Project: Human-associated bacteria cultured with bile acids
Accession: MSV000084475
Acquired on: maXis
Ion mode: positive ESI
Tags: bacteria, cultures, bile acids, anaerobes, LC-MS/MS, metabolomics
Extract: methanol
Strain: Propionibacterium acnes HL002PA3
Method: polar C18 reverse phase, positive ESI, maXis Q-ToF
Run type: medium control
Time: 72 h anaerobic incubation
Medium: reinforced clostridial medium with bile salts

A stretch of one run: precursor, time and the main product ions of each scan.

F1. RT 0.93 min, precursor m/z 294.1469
strong (>30%): 230.1280 84.0611 258.1235 86.0770 212.1170
medium (5-30%): 161.0545 87.0120 128.0899 276.1343 143.0416 88.0204 112.0223 129.0866 97.0108

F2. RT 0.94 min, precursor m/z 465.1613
strong (>30%): 127.0699 175.0762 245.0659 134.0284
medium (5-30%): 104.0342 217.0700 84.0246 148.0459 189.0733 203.0729 171.0623 227.0539 102.0366 187.0943

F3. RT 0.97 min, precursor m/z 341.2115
strong (>30%): 244.1550 110.0533 129.0862 86.0772 84.0614 341.2126 136.0448
medium (5-30%): 147.0959 226.1445 115.0718 155.0688 130.0700 127.0691 112.0685

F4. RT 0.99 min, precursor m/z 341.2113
strong (>30%): 110.0535 244.1555 84.0602 129.0841 147.0980 227.1047 130.0681
medium (5-30%): 341.2095 86.0765 84.0239 115.0696 155.0676 226.1443 136.0480

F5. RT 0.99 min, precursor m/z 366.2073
strong (>30%): 110.0533 166.0470 281.1412 251.1403
medium (5-30%): 234.1134 86.0775 164.0931 230.1289 235.1084 223.1442 178.1204 156.0620 136.0598 212.1146

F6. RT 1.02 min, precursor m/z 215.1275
strong (>30%): 116.0533 125.0545
medium (5-30%): 84.0601 110.0527 127.0692 86.0762 117.0565 195.0663 84.9407
weak (<5%): 155.0664 126.0546 97.0555 112.0692 129.0875

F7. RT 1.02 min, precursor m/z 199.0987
strong (>30%): 110.0537
medium (5-30%): 153.0877 86.0763 93.0255 181.0895 83.0403 120.0652 178.1189 125.0533
weak (<5%): 129.0859 199.0956 81.0239 84.0605 111.0530

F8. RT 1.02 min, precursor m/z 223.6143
strong (>30%): 129.0859 84.0607
medium (5-30%): 127.0697 86.0763 104.0349 116.0530 82.0453 130.0853 110.0525
weak (<5%): 209.1164 120.0635 111.0746 147.0946 101.0889

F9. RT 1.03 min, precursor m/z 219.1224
strong (>30%): 86.0766
medium (5-30%): 110.0537 132.0857 84.0608 173.1149 128.0886 120.0640
weak (<5%): 87.0812 112.0702 91.0344 175.1095 83.0429 116.0513 153.0490

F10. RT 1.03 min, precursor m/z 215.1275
strong (>30%): 116.0529
medium (5-30%): 125.0542 84.0612 86.0763
weak (<5%): 117.0577 110.0536 129.0852 120.0657 113.0539 126.0580 118.0634 84.9392 93.0271 99.0704

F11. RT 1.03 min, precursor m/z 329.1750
strong (>30%): 127.0701 155.0673
medium (5-30%): 129.0861 110.0535 84.0617 169.1190 130.0345 86.0764 84.0246 226.1432 175.0981 120.0644 156.0659 113.0529

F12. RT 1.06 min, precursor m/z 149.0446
strong (>30%): 103.0361 79.0336 77.0187
medium (5-30%): 95.0314 91.0345 105.0262 104.0396 107.0321 93.0515
weak (<5%): 120.0679 106.0222 107.0545 103.9915

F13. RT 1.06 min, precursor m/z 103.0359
strong (>30%): 77.0182
medium (5-30%): 95.0310 103.0361 78.0208
weak (<5%): 76.0100 96.0327 75.0017 81.0134

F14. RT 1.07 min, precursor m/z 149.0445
strong (>30%): 103.0367 79.0331 77.0171
medium (5-30%): 104.0391 93.0498 91.0350 105.0277 95.0303 107.0312
weak (<5%): 108.0390 132.0372 92.0384 106.0472 121.0512

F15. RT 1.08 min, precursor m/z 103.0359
strong (>30%): 77.0182 103.0354
medium (5-30%): 95.0305 78.0225
weak (<5%): 76.0106 81.0125 96.0333

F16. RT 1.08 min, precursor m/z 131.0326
strong (>30%): 103.0360 77.0178
medium (5-30%): 105.0266 95.0303 104.0412 102.0286
weak (<5%): 84.0601 115.0363 86.0767

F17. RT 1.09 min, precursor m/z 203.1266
strong (>30%): 86.0770
medium (5-30%): 84.0625 132.0881 110.0521 114.0773 120.0628 87.0790 146.0431 112.0947 116.0524 98.9563 103.0372 86.1078
weak (<5%): 136.0748

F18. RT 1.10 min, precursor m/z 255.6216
strong (>30%): 195.1003 110.0528
medium (5-30%): 116.0531 84.0608 129.0859 194.1132 167.0997 166.0457 235.1087 196.1050 169.1207 86.0760 111.0572 230.1274

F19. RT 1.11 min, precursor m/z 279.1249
strong (>30%): 120.0622 84.0618 86.0775 129.0858 130.0720 86.0407 143.0671 171.0617 110.0571
medium (5-30%): 87.0808 84.0259 136.0574 114.0475 206.0806

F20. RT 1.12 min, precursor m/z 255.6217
strong (>30%): 195.1003 110.0537
medium (5-30%): 120.0638 129.0849 167.1034 166.0452 116.0529 196.1025 98.0429 179.0814 84.0610 194.1127 111.0560 234.1127

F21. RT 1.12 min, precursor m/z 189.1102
strong (>30%): 86.0773 84.0606
medium (5-30%): 87.0799 132.0893 120.0611 110.0503 102.0350 99.0792
weak (<5%): 96.9431 147.1004 113.9707 93.0392 173.0792 83.0387

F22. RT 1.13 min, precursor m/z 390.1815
strong (>30%): 86.0767 241.0729 259.0815 84.0244 215.1287
medium (5-30%): 102.0368 130.0338 148.0462 129.0855 243.1241 110.0531 216.1296 170.1019 127.0683

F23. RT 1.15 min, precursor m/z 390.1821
strong (>30%): 86.0762 215.1272 259.0822 241.0716 84.0241 102.0368 148.0468 130.0360
medium (5-30%): 129.0866 243.1209 120.0643 110.0538 197.1162 166.0719

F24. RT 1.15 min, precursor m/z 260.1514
strong (>30%): 86.0769 143.1017
medium (5-30%): 84.0614 120.0628 110.0534 91.0349 144.1061 130.0706 129.0863 75.0346
weak (<5%): 212.1094 195.1011 87.0784 93.0246

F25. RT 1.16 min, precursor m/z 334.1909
strong (>30%): 187.1308 86.0768 120.0637
medium (5-30%): 101.0530 129.0850 84.0613 166.0714 142.1064 215.1253 130.0324 110.0530 203.0927 84.0238 87.0792

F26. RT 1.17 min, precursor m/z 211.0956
strong (>30%): 211.0955 98.0412 114.0380 86.0407
medium (5-30%): 120.0639 103.0363 84.0605 110.0540 84.9403 84.0247 83.0407 121.0671 91.0348 110.0013

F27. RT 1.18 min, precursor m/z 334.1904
strong (>30%): 187.1311 86.0764 120.0630
medium (5-30%): 142.1077 84.0602 101.0528 157.1178 84.0242 215.1256 143.1029 130.0324 188.1336 102.0359 169.1198

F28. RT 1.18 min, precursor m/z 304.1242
strong (>30%): 86.0763 127.0707 215.0738 129.0860 187.1311 110.0537 84.0609 152.0418
medium (5-30%): 155.1030 227.1052 141.0874 112.0680 82.0447 247.0999

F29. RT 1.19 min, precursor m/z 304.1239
strong (>30%): 127.0694 86.0770 215.0737 187.1300 84.0618 129.0861 110.0533 247.0993
medium (5-30%): 115.0698 142.1085 155.1019 136.0468 120.0632 155.0685

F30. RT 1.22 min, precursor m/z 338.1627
strong (>30%): 286.1437 84.0249 130.0343 102.0363 258.1472 148.0452 241.1204
medium (5-30%): 86.0766 269.1134 227.0950 241.0699 84.0609 157.0940 112.0695

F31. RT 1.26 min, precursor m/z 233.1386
strong (>30%): 86.0767
medium (5-30%): 132.0854 84.0609 187.1311 110.0511 84.0246 142.1068
weak (<5%): 126.1106 101.0507 87.0794 75.0414 169.1186 151.1079 86.0423

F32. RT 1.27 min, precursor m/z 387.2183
strong (>30%): 187.0952 173.1153
medium (5-30%): 86.0762 215.1258 102.0363 101.0521 84.0620 110.0546 148.0464 128.0925
weak (<5%): 129.0871 84.0242 197.1135 110.0766

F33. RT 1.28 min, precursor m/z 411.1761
strong (>30%): 129.0879 216.1131 84.0608 327.1326 136.0582 86.0770 143.1019 144.0493 173.1161 150.0753 84.0252
medium (5-30%): 127.0703 110.0555 130.0706

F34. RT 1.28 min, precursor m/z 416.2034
strong (>30%): 187.0953 86.0772 129.0858 102.0376 215.0915 130.0339 84.0249 148.0454 143.1025 189.1089 132.0870 215.1273 147.0615 155.0680

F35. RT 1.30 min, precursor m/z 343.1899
strong (>30%): 116.0533 201.1112 187.0942 127.0703 227.0902 86.0769 102.0368
medium (5-30%): 155.0685 244.1180 84.0248 84.0609 110.0535 185.1497 244.1537

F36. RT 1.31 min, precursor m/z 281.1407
strong (>30%): 136.0593 165.0405
medium (5-30%): 110.0550 129.0846 146.0446 84.0216 120.0654 91.0346 107.0311 147.0273 119.0319 84.0605 176.1092 123.0258

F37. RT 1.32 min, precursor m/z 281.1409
strong (>30%): 136.0594 84.0610
medium (5-30%): 120.0630 110.0538 123.0292 129.0843 165.0406 107.0317 86.0761 182.0673 119.0299 91.0357 146.0484 112.0695

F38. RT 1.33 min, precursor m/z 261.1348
strong (>30%): 86.0768 84.0244
medium (5-30%): 132.0857 84.0605 102.0370 197.1153 129.0853 130.0708 143.1011 110.0527 116.0533 129.0490 120.0636 146.0116

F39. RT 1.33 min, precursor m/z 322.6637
strong (>30%): 143.1021 86.0407 86.0760 175.1069 173.1151
medium (5-30%): 129.0867 84.0609 158.0788 171.0627 116.0539 112.0684 110.0524 300.1140 304.1520

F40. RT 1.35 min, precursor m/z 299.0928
strong (>30%): 173.1148 201.1112 155.1050 84.0613 120.0638 129.0866 156.0636 86.0768 143.0628 175.1023 128.0536 139.9917 126.0738 86.0388

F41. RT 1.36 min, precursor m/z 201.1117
strong (>30%): 86.0764
medium (5-30%): 116.0530 132.0859 175.1032 114.0198 128.9325 126.0742 158.9592 173.1203 84.0255 94.0497 96.9924 153.0851 97.0469

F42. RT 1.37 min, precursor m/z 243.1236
strong (>30%): 84.0605 141.0866 225.1495 86.0767 113.0896 197.1520 84.0245 152.1292 112.0573
medium (5-30%): 129.0860 85.0196 120.0637 226.1545 132.0855

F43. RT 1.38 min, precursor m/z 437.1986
strong (>30%): 203.0895 136.0600
medium (5-30%): 207.1017 204.0932 354.1732 86.0774 357.1379 137.0621 129.0871 116.0542 110.0516 130.0347 280.1100 156.0562

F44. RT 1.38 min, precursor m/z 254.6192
strong (>30%): 110.0534 84.0605 120.0625 86.0771 129.0884 195.0976 84.0243
medium (5-30%): 136.0587 156.0592 127.0741 166.0484 152.0330 130.0848 157.0943

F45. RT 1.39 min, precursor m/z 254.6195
strong (>30%): 110.0541 84.0239
medium (5-30%): 86.0770 84.0612 120.0633 195.0993 227.1019 129.0874 209.0924 83.0432 238.1071 130.0680 112.0664 223.1447

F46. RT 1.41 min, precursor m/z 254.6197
strong (>30%): 110.0535 84.0241
medium (5-30%): 227.1033 129.0862 86.0778 84.0606 143.1038 156.0631 195.0988 111.0548 93.0255 95.0399 223.1448 234.1128

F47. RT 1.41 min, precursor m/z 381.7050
strong (>30%): 136.0606 129.0858
medium (5-30%): 240.1261 215.1267 156.0626 86.0775 181.0843 84.0244 297.1372 110.0528 239.1410 119.0315 137.0611 130.0900

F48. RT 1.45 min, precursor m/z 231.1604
strong (>30%): 85.0090 86.0766
medium (5-30%): 84.0610 110.0517 184.0314 126.0384 140.0572 115.0057 87.0800 86.9697 91.0339 120.0642 156.0332 100.0042

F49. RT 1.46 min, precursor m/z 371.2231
strong (>30%): 86.0766 84.0595 130.0715 197.1154 129.0851 147.0964 371.2244 129.0509 84.0246
medium (5-30%): 155.0692 102.0362 173.1169 215.1220 136.0562

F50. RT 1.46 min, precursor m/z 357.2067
strong (>30%): 86.0768 129.0849 244.1192
medium (5-30%): 84.0614 147.0638 185.1523 130.0337 183.1338 187.0943 148.0459 110.0529 245.1301 357.2063 247.1185

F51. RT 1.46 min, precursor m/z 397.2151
strong (>30%): 110.0531 84.0609 86.0765 129.0860 155.0693 136.0602
medium (5-30%): 311.1566 120.0642 184.0463 156.0576 227.1008 300.1210 84.0243 148.0455

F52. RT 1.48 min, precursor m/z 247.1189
strong (>30%): 86.0765 132.0850
medium (5-30%): 84.0611 116.0536 110.0562 201.1111 155.1048 143.1008 189.1140 125.0574 104.0321 112.0716 199.0955 142.0690

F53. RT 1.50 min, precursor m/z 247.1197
strong (>30%): 86.0767
medium (5-30%): 116.0529 132.0860 84.0589 201.1113 104.0349 141.0895 87.0789 98.0419 130.0511 88.0189 158.0440 129.0851 143.1045

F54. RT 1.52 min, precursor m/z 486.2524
strong (>30%): 245.1019 187.0979 86.0770 131.1023 110.0523
medium (5-30%): 130.0331 129.0853 101.0546 244.0789 242.1376 143.0695 102.0375 136.0571 171.0644

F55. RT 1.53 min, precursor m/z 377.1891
strong (>30%): 216.1116 293.1423 341.1636
medium (5-30%): 198.0999 150.0749 86.0757 180.0903 129.0845 110.0520 215.1236 199.0624 102.0366 201.1109 116.0534

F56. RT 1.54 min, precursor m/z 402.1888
strong (>30%): 84.0610 148.0450 102.0368 173.0772 130.0337 86.0773
medium (5-30%): 332.1383 129.0869 235.0830 327.1586 157.0837 314.1267 221.1193 373.1642

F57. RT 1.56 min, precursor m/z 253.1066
strong (>30%): 120.0639 110.0535
medium (5-30%): 86.0771 166.0711 84.0239 84.0630 107.0318 129.0867 156.0595 103.0359 149.0447 130.0453 207.0997 159.0836

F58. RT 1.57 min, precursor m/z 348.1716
strong (>30%): 110.0537 252.0993 86.0781 339.1334 291.1097 147.0605 84.0617 244.1171
medium (5-30%): 207.0792 129.0863 247.1280 185.1527 86.0400 130.0331

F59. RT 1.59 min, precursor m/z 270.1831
strong (>30%): 211.1321 183.1359
medium (5-30%): 98.0412 270.1810 212.1350 84.0609 129.0863 86.0761 166.1078 140.0663 184.1385 136.0457 120.0642 141.0852

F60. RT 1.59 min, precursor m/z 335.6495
strong (>30%): 129.0868 86.0782 110.0538 209.0815 120.0634 84.0261 87.0814 159.0789 155.0649 129.0509 84.0601
medium (5-30%): 170.0478 332.1594 85.0089

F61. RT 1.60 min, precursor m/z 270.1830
strong (>30%): 211.1334 183.1369
medium (5-30%): 98.0410 270.1827 212.1366 112.0703 86.0767 166.1100 138.1136 84.0610 141.0858 184.1396 110.0518 253.1538

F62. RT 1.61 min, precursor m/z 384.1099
strong (>30%): 252.0631 136.0587 129.0854
medium (5-30%): 215.1283 162.0640 84.0614 91.0350 234.0526 239.1425 188.0428 286.1479 253.0636 129.0505 192.0375

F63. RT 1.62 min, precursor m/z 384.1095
strong (>30%): 252.0623 136.0594
medium (5-30%): 129.0859 162.0629 215.1268 234.0532 192.0389 84.0612 120.0655 188.0455 84.0249 91.0343 86.0766 110.0518

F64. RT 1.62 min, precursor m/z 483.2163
strong (>30%): 245.1055 86.0769 110.0518
medium (5-30%): 332.1384 129.0866 148.0436 225.1092 246.1017 481.1904 316.1521 354.1246 131.1034 226.1058 258.1051

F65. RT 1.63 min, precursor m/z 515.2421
strong (>30%): 302.1264 215.1249 186.1088 86.0783
medium (5-30%): 241.0692 102.0381 226.1085 148.0436 303.1272 101.0513 197.1182 169.0852 205.0653 244.1227

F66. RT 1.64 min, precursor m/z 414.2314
strong (>30%): 155.0658 187.0948 127.0705 286.1415 147.0612 368.2025
medium (5-30%): 130.0329 86.0770 115.0699 166.0728 110.0540 181.0857 414.2317 120.0645

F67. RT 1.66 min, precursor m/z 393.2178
strong (>30%): 230.1287 309.1718 357.1966 86.0768
medium (5-30%): 214.0943 212.1172 164.0939 196.1214 355.1820 231.1339 339.1810 84.0611 110.0552 194.1040

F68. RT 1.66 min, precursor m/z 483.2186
strong (>30%): 245.1020 131.1028 148.0464 332.1374 86.0754
medium (5-30%): 314.1236 354.1370 84.0613 235.0835 227.1289 451.1852 481.1981 86.0401 144.0651

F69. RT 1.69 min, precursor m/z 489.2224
strong (>30%): 245.1013 203.0900 245.0672 86.0772 231.0836 84.0242 140.0546 129.0866 373.1701 262.1286 372.1798 130.0694 317.1402 102.0347

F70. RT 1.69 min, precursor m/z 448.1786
strong (>30%): 159.0772 170.0457 330.2040 130.0358 86.0782 129.0857 147.0613 217.1128 227.1266 84.0602 132.0637 171.0537 185.0413 295.1708

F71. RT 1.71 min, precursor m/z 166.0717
strong (>30%): 120.0625 103.0353 84.9396
medium (5-30%): 121.0663 93.0496 120.0028 95.0308 104.0394
weak (<5%): 124.0540 77.0177 111.0733 125.0945 119.0526 98.0406

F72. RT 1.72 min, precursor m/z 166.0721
strong (>30%): 120.0631 103.0356
medium (5-30%): 84.9407 93.0508 104.0387 79.0349
weak (<5%): 77.0192 121.0688 120.9645 105.0272 91.0330 81.0180 80.0322 159.9781

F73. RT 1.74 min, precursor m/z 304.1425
strong (>30%): 86.0769 132.0869 159.0983 143.1025 145.0451 84.0592
medium (5-30%): 215.0722 88.0205 112.0699 127.0349 99.0375 84.0266 129.0909 120.0642

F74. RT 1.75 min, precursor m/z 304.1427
strong (>30%): 86.0765 127.0340 159.0964
medium (5-30%): 143.1029 132.0850 183.9923 145.0443 189.1085 129.0878 84.0617 215.0765 128.0179 141.0872 245.1126

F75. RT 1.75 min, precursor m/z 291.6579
strong (>30%): 129.0871 84.0243 215.1272 84.0604 110.0545
medium (5-30%): 86.0780 173.1159 240.1292 219.1239 129.0496 132.0839 244.1578 143.1029 195.0964

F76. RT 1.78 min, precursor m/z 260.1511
strong (>30%): 86.0777 132.0857 143.1023 189.1098
medium (5-30%): 110.0534 84.0251 129.0869 101.0524 130.0757 171.0999 120.0620 223.0959 87.0789 84.0596

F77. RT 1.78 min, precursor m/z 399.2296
strong (>30%): 399.2312 197.1157 158.0772 175.1050 110.0534 129.0865 127.0692 84.0597 86.0771 129.0500 187.0978
medium (5-30%): 171.0624 198.1131 116.0541

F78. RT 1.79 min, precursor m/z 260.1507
strong (>30%): 86.0769 132.0853 143.1015 110.0538
medium (5-30%): 84.0616 84.0228 195.0630 101.0535 175.1080 244.1564 197.1227 129.0838 86.0385 189.1102

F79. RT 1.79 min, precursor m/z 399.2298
strong (>30%): 399.2304 197.1164 127.0704 116.0529 175.1031 158.0781 86.0762 155.0685 136.0587
medium (5-30%): 84.0612 115.0694 129.0871 244.1201 122.0448

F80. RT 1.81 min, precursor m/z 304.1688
strong (>30%): 245.1183 217.1224
medium (5-30%): 86.0764 304.1700 120.0639 200.0944 175.0718 246.1223 98.0411 132.0856 129.0840 172.0972 91.0348 218.1263

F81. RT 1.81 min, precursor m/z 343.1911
strong (>30%): 127.0701 155.0668 110.0533
medium (5-30%): 129.0842 84.0599 183.1335 86.0759 130.0727 230.1023 173.0766 143.1017 268.1650 86.0412 88.0215

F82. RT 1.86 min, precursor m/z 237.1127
strong (>30%): 120.0637
medium (5-30%): 166.0729 121.0681 103.0365
weak (<5%): 167.0736 131.0323 93.0497

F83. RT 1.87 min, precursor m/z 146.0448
strong (>30%): 91.0352 118.0479 117.0405 144.0637 143.0578
medium (5-30%): 115.0366 92.0396 116.0370 127.0369 89.0196 119.0506
weak (<5%): 103.0346 141.0433 142.0493

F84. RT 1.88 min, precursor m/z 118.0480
strong (>30%): 91.0345 118.0463
medium (5-30%): 90.0246 89.0201 92.0384 77.0165 115.0386 116.0394
weak (<5%): 93.0516 103.0354 75.0008 108.0266

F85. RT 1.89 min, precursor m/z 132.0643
strong (>30%): 117.0407 115.0361 130.0482 132.0635 103.0357
medium (5-30%): 89.0198 93.0372 77.0190 105.0519 80.9710 118.0437 79.0351 86.0798 90.0261

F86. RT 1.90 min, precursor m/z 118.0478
strong (>30%): 91.0353 118.0470
medium (5-30%): 89.0187 92.0369 115.0380 103.0357
weak (<5%): 90.0277 116.0318 77.0175 76.0103 93.0495 88.9869 96.9780

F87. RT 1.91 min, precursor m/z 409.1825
strong (>30%): 188.0578
medium (5-30%): 146.0453 189.0603 205.0854 144.0658
weak (<5%): 147.0478 120.0619 170.0508 159.0775 245.1070

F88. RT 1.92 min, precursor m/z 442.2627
strong (>30%): 230.1022 86.0769 213.0780
medium (5-30%): 231.1024 84.0616 185.1517 129.0885 133.0459 188.0581 169.1198 116.0534 158.0767 171.0625
weak (<5%): 245.1070

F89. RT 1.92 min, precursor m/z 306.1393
strong (>30%): 245.1178 217.1209 129.0858
medium (5-30%): 200.0950 304.1682 98.0414 120.0635 150.0425 246.1212 91.0354 133.0157 175.0730
weak (<5%): 104.0350 188.0612

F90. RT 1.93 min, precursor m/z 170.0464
strong (>30%): 115.0366
medium (5-30%): 170.0448 142.0490 98.0759 84.9416 116.0317
weak (<5%): 141.0388 140.0338 113.0174 98.9851 131.9876 97.0551 143.0539 128.0399

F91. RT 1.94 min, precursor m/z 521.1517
strong (>30%): 146.0122 245.0498 217.0518 259.0836
medium (5-30%): 84.0248 148.0450 100.0043 241.0719 260.0871 244.1194 148.0065 102.0374 164.0901 242.0698
